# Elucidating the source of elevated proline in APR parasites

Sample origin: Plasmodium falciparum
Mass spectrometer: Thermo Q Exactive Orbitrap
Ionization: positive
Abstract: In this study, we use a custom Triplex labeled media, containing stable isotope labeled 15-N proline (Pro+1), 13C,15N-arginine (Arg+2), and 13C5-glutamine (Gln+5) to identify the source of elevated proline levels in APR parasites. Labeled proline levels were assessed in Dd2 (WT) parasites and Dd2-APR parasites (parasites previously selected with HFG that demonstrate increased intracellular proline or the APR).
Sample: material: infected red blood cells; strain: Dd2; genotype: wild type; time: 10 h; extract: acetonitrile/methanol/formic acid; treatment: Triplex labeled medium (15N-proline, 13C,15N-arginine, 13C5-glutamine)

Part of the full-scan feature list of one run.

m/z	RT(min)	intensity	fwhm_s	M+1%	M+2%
229.155	9.49	4.3e6	5	12	-
123.055	9.49	4.0e6	1	-	-
72.081	9.49	4.9e6	3	-	-
84.081	9.49	1.4e6	1	-	-
123.056	9.51	4.2e6	2	-	-
72.081	9.53	3.5e6	4	-	-
123.055	9.54	3.7e6	9	-	-
130.087	9.60	2.5e6	1	-	-
144.102	9.60	1.8e6	5	7	-
246.182	9.60	2.2e6	4	13	-
72.081	9.64	1.5e6	2	-	-
265.112	9.65	2.7e7	5	-	-
122.071	9.65	1.5e7	5	-	-
144.048	9.65	5.1e6	5	6	4
266.116	9.66	3.4e6	5	-	-
123.055	9.69	2.8e6	6	-	-
234.182	9.70	4.0e6	5	11	-
203.151	9.79	1.1e7	5	9	9
100.076	9.79	1.3e7	7	-	-
188.176	9.81	8.8e6	7	10	-
123.055	9.81	2.3e6	6	-	-
100.076	9.87	1.3e7	6	-	-
241.155	9.91	3.3e6	38	14	1
123.055	9.91	2.0e6	3	-	-
100.076	10.10	1.3e7	1	-	-
123.055	10.11	1.5e6	3	-	-
100.076	10.17	1.3e7	5	-	-
162.113	10.17	2.8e6	5	8	-
399.145	10.20	5.5e6	7	16	4
229.155	10.27	2.6e6	6	12	-
100.076	10.28	1.3e7	3	-	-
100.076	10.29	1.3e7	3	-	-
175.144	10.31	4.5e6	4	9	-
198.124	10.37	5.3e6	5	10	-
182.986	10.39	4.9e6	1	4	14
144.982	10.39	4.7e6	1	5	45
141.959	10.39	3.8e6	1	2	6
159.969	10.39	2.2e6	1	2	8
100.076	10.45	1.3e7	2	-	-
280.093	10.48	5.4e6	3	9	2
258.111	10.50	2.2e7	5	9	-
104.107	10.50	1.7e6	5	-	-
112.112	10.53	6.6e6	1	-	-
72.081	10.54	2.3e6	2	-	-
147.162	10.55	8.9e6	2	-	-
72.081	10.56	2.9e6	1	-	-
146.165	10.57	2.5e8	8	7	-
129.139	10.57	5.1e7	8	0	-
112.112	10.57	1.6e7	7	8	-
100.076	10.57	1.4e7	6	0	-
147.162	10.57	1.3e7	4	-	-
130.142	10.57	3.8e6	8	5	-
118.065	10.57	1.4e6	72	-	-
168.147	10.58	2.8e6	6	7	-
72.081	10.59	4.1e6	4	-	-
146.172	10.60	1.6e6	6	-	-
146.184	10.61	1.6e6	1	-	-
146.119	10.61	2.0e6	1	-	-
146.213	10.62	1.6e6	1	-	-
72.081	10.65	2.8e6	4	-	-
100.076	10.65	1.4e7	2	-	-
160.181	10.66	1.7e6	5	9	-
100.076	10.71	1.3e7	4	-	-
100.076	10.76	1.3e7	1	-	-
112.112	10.76	4.5e6	1	-	-
100.076	10.78	1.3e7	2	-	-
100.076	10.82	1.3e7	3	-	-
112.112	10.82	4.0e6	2	-	-
100.076	10.89	1.3e7	3	-	-
246.182	10.90	3.4e6	5	-	-
100.076	10.95	1.3e7	9	-	-
112.112	10.96	2.5e6	2	-	-
243.144	11.05	1.7e6	6	16	-
100.076	11.06	1.3e7	3	-	-
242.642	11.07	7.1e6	6	4	-
112.112	11.09	1.9e6	1	-	-
112.112	11.23	1.5e6	2	-	-
100.076	11.26	1.3e7	2	-	-
189.160	11.29	3.1e7	5	10	-
100.076	11.35	1.3e7	2	-	-
100.076	11.39	1.3e7	2	-	-
129.139	11.47	2.9e6	3	-	-
100.076	11.50	1.2e7	2	-	-
179.631	11.52	2.1e6	3	-	-
100.076	11.54	1.3e7	2	-	-
179.129	11.54	1.1e7	6	19	-
357.250	11.54	9.8e6	6	18	-
252.163	11.54	1.7e6	5	22	-
489.116	11.55	1.4e6	5	17	3
367.140	11.56	1.5e7	13	11	-
185.077	11.56	7.1e6	19	-	-
100.076	11.57	1.3e7	1	-	-
389.122	11.58	6.0e6	18	-	-
184.074	11.58	1.2e8	19	-	-
100.076	11.58	1.3e7	3	-	-
206.056	11.62	9.9e6	23	-	-
100.076	11.65	1.3e7	2	0	-
129.139	11.67	1.9e6	1	-	-
129.139	11.71	2.1e6	10	-	-
100.076	11.73	1.3e7	4	-	-
369.250	11.80	2.8e6	6	20	3
185.129	11.80	3.6e6	6	20	-
100.076	11.84	1.3e7	2	-	-
129.139	11.89	1.8e6	4	-	-
129.139	11.93	1.8e6	3	-	-
129.139	12.03	1.6e6	3	-	-
100.076	12.04	1.3e7	10	-	-
129.139	12.07	1.6e6	1	-	-
129.139	12.10	1.6e6	4	-	-
100.076	12.14	1.3e7	2	-	-
100.076	12.26	1.3e7	7	-	-
100.076	12.35	1.3e7	5	-	-
100.076	12.44	1.3e7	4	-	-
100.076	12.47	1.3e7	4	-	-
100.076	12.56	1.3e7	4	-	-
100.076	12.84	1.3e7	6	-	-
100.076	13.02	1.3e7	6	-	-
100.076	13.28	1.2e7	1	-	-
100.076	13.39	1.3e7	7	-	-
100.076	13.49	1.3e7	5	-	-
100.076	13.60	1.3e7	3	-	-
100.076	13.66	1.2e7	5	-	-
100.076	13.73	9.7e6	2	-	-
721.146	13.86	2.0e6	19	-	-
721.242	13.88	2.5e6	20	-	-
757.203	13.88	2.2e6	21	-	-
721.385	13.90	2.4e6	14	11	-
721.432	13.90	1.9e6	19	11	-
721.480	13.90	1.6e6	14	-	-
757.353	13.90	2.5e6	18	13	-
757.303	13.92	2.6e6	17	-	-
757.403	13.93	2.1e6	17	-	-
757.253	13.94	2.4e6	16	-	-
721.337	13.94	2.3e6	22	-	-
757.153	13.95	1.9e6	17	-	-
757.453	13.96	1.7e6	21	-	-
721.194	13.96	2.3e6	16	7	-
721.099	13.96	1.7e6	10	-	-
721.289	13.98	2.9e6	15	-	-
100.076	14.31	9.4e6	1	-	-
100.076	14.41	9.8e6	2	-	-
100.076	14.55	1.1e7	10	-	-
100.076	14.69	1.1e7	2	-	-
100.076	14.73	1.1e7	6	-	-
100.076	14.83	1.1e7	1	-	-
100.076	14.83	1.1e7	2	-	-
100.076	15.00	1.2e7	10	-	-
100.076	15.10	1.2e7	7	-	-
100.076	15.22	1.2e7	2	-	-
100.076	15.38	1.2e7	6	-	-
100.076	15.45	1.2e7	2	-	-
100.076	15.49	1.2e7	9	0	-
100.076	15.70	1.2e7	3	0	-
100.076	15.74	1.2e7	5	-	-
100.076	15.80	1.3e7	4	0	-
100.076	15.87	1.3e7	5	-	-
100.076	15.91	1.3e7	4	-	-
